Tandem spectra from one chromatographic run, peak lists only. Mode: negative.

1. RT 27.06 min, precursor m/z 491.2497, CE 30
480.5392=63 / 157.0609=58 / 59.0139=100 / 54.9220=64

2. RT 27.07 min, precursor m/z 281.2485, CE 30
281.3299=1 / 281.3121=1 / 281.2487=100 / 281.1831=1

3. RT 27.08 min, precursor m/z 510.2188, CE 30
167.5066=17 / 139.0390=18 / 99.6176=19 / 92.7546=16 / 86.9261=16 / 68.3949=14 / 61.9883=100 / 59.8057=13

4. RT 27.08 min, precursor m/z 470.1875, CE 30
253.0057=19 / 123.8731=18 / 63.0765=20 / 61.9882=100

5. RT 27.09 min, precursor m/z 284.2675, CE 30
284.2681=100 / 206.8722=10 / 174.4439=11 / 126.5796=10 / 103.3340=12 / 75.6781=11 / 73.7255=9 / 59.0139=18

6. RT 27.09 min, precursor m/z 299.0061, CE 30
217.0032=100 / 157.8264=12 / 87.0091=20 / 59.0138=27

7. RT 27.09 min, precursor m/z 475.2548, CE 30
217.0057=35 / 113.0610=36 / 100.9337=33 / 61.9883=41 / 59.0138=100

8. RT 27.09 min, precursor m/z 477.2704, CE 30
375.0137=28 / 260.9304=27 / 113.0606=37 / 59.0138=100

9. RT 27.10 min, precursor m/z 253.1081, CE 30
209.1557=100 / 171.1037=32 / 80.5698=29 / 72.8003=26 / 62.8370=33 / 62.2751=31 / 51.1191=27

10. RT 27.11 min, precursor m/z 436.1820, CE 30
404.3493=25 / 367.6605=24 / 116.1206=23 / 61.9884=100

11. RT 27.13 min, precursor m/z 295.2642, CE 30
295.2644=100 / 183.0589=13 / 178.8987=13 / 153.1416=13 / 124.0359=12 / 104.0495=13 / 79.0393=13

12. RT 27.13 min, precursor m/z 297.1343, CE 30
290.2823=100

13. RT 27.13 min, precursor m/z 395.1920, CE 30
97.0665=73 / 91.0162=88 / 61.9882=72 / 59.0140=100

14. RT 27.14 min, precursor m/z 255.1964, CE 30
255.1975=100 / 200.9523=11

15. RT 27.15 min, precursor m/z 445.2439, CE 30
406.9297=28 / 248.0065=29 / 159.1370=27 / 67.0404=28 / 59.0139=100

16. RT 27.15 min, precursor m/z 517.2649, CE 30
158.9765=65 / 108.8485=54 / 100.9339=75 / 72.8850=53 / 61.9883=71 / 59.0138=100

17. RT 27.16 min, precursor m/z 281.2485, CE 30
281.2485=100 / 87.0087=1

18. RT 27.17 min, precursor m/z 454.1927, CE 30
279.1588=25 / 226.7979=17 / 198.7945=17 / 61.9883=100

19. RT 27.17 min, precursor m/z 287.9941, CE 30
227.9734=14 / 69.0419=10 / 59.0138=100

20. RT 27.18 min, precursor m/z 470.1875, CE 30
459.7776=22 / 387.8701=20 / 382.7782=20 / 237.0526=24 / 61.9882=100

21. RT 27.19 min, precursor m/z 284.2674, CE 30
284.2677=100 / 171.1738=11 / 87.0086=11

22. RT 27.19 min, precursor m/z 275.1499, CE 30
275.1519=100 / 228.1438=38 / 87.0090=38 / 59.0141=89

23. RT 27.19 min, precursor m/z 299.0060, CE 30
217.0030=100 / 87.0090=26 / 59.0139=26

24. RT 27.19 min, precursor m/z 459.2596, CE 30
327.8927=38 / 244.1569=39 / 87.0086=43 / 59.0139=100

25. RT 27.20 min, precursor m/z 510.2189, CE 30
351.4504=21 / 90.5568=19 / 69.2143=17 / 61.9883=100

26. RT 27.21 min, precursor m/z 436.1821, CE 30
342.7498=21 / 246.1958=24 / 105.1109=23 / 61.9882=100

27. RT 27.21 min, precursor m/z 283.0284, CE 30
201.1375=42 / 201.0262=100 / 59.0407=34 / 59.0138=54

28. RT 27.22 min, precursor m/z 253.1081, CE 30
209.1553=100 / 127.1253=23 / 126.9589=25

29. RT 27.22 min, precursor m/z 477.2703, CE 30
363.7205=31 / 251.9225=27 / 125.0533=24 / 61.9883=83 / 59.0139=100

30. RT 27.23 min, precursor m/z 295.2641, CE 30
295.2647=100 / 192.9163=15 / 190.0580=15

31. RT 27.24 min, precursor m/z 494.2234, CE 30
471.0923=21 / 226.0053=18 / 61.9883=100 / 59.0139=21

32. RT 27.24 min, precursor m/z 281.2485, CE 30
281.2486=100 / 87.0086=1

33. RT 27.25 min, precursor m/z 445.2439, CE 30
445.2450=32 / 331.7844=25 / 316.1783=24 / 59.0139=100

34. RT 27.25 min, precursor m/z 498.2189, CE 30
387.4669=18 / 130.7291=16 / 102.6522=15 / 63.8597=14 / 61.9883=100

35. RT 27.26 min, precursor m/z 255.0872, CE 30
255.2693=1 / 255.2601=1 / 255.2325=100 / 255.1969=10 / 255.1231=2

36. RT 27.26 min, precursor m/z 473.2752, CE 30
347.7306=34 / 188.1028=40 / 87.0090=49 / 59.0139=100

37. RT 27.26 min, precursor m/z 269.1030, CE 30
117.0801=100

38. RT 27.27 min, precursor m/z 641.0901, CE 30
563.5734=61 / 409.7045=59 / 173.0243=65 / 158.9748=82 / 100.9339=100 / 94.9969=77

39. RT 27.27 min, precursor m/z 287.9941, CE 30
227.9732=20 / 206.9429=11 / 203.9740=15 / 59.0138=100

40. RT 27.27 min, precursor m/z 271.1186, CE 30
271.1205=100 / 113.0602=47 / 59.0139=61 / 57.0344=37

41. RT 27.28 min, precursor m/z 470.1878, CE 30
293.3386=21 / 205.3274=19 / 200.3553=19 / 151.2752=21 / 108.2444=20 / 102.6556=23 / 74.6341=22 / 72.8351=23 / 61.9883=100 / 55.1731=20 / 52.4799=18

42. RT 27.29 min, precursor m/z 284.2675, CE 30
284.2681=100 / 217.9851=9 / 168.8927=10 / 98.8304=9 / 59.5979=9

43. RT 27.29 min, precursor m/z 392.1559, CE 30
374.9433=30 / 87.9818=29 / 68.9945=24 / 61.9884=100

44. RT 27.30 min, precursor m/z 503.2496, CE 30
201.1099=43 / 164.1971=39 / 93.8386=39 / 59.0139=100

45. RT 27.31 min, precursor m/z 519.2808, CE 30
150.2796=48 / 110.0821=51 / 91.4816=50 / 59.0139=100 / 56.3766=51

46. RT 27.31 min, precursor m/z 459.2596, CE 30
212.7655=47 / 129.9577=39 / 61.9885=61 / 59.0140=100

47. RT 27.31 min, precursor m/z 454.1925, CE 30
303.3779=26 / 222.4373=28 / 61.9884=100

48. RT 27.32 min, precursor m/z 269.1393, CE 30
143.0714=100

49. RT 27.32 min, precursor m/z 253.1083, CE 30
209.1553=100 / 53.0004=21

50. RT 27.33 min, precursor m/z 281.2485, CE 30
281.3299=1 / 281.3120=1 / 281.2487=100 / 281.1829=1 / 281.1413=1

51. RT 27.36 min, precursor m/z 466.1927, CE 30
275.1219=22 / 132.5186=21 / 122.9845=21 / 84.1507=18 / 61.9884=100 / 61.6120=25

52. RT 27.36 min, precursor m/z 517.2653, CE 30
329.7970=48 / 223.0321=53 / 183.1421=50 / 168.9773=55 / 100.9340=57 / 89.8719=47 / 61.9883=88 / 59.0138=100

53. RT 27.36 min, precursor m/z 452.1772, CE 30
146.0873=21 / 107.9278=20 / 67.9243=21 / 61.9883=100

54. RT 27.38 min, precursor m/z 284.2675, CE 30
284.2679=100 / 73.4564=10 / 59.4683=10 / 59.0141=14

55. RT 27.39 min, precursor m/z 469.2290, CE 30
202.5574=31 / 70.8231=26 / 64.7260=27 / 61.9883=100 / 53.7087=27

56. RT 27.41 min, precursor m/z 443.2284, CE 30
97.8549=85 / 61.9883=91 / 59.0139=100 / 56.9970=65

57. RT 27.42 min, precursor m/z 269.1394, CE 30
107.9228=100 / 102.0466=97

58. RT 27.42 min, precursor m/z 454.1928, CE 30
367.9738=16 / 162.9136=17 / 95.4610=16 / 87.7483=16 / 77.2312=22 / 73.8529=16 / 68.5140=16 / 61.9883=100

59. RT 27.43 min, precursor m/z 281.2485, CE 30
281.3302=1 / 281.3117=1 / 281.2486=100 / 281.1829=1 / 281.1411=1

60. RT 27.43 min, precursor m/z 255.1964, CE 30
255.1972=100 / 173.0454=11

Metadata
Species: Caenorhabditis elegans
Acquired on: Thermo Orbitrap ID-X Tribrid
Method: negative mode lipidomics, C18
Medium: NGM plates with OP50, 51 mM NaCl
Genotype: osm-8(dr170) mutant
Material: whole worms (day 1 adults)
Time: day 1 adult
Sample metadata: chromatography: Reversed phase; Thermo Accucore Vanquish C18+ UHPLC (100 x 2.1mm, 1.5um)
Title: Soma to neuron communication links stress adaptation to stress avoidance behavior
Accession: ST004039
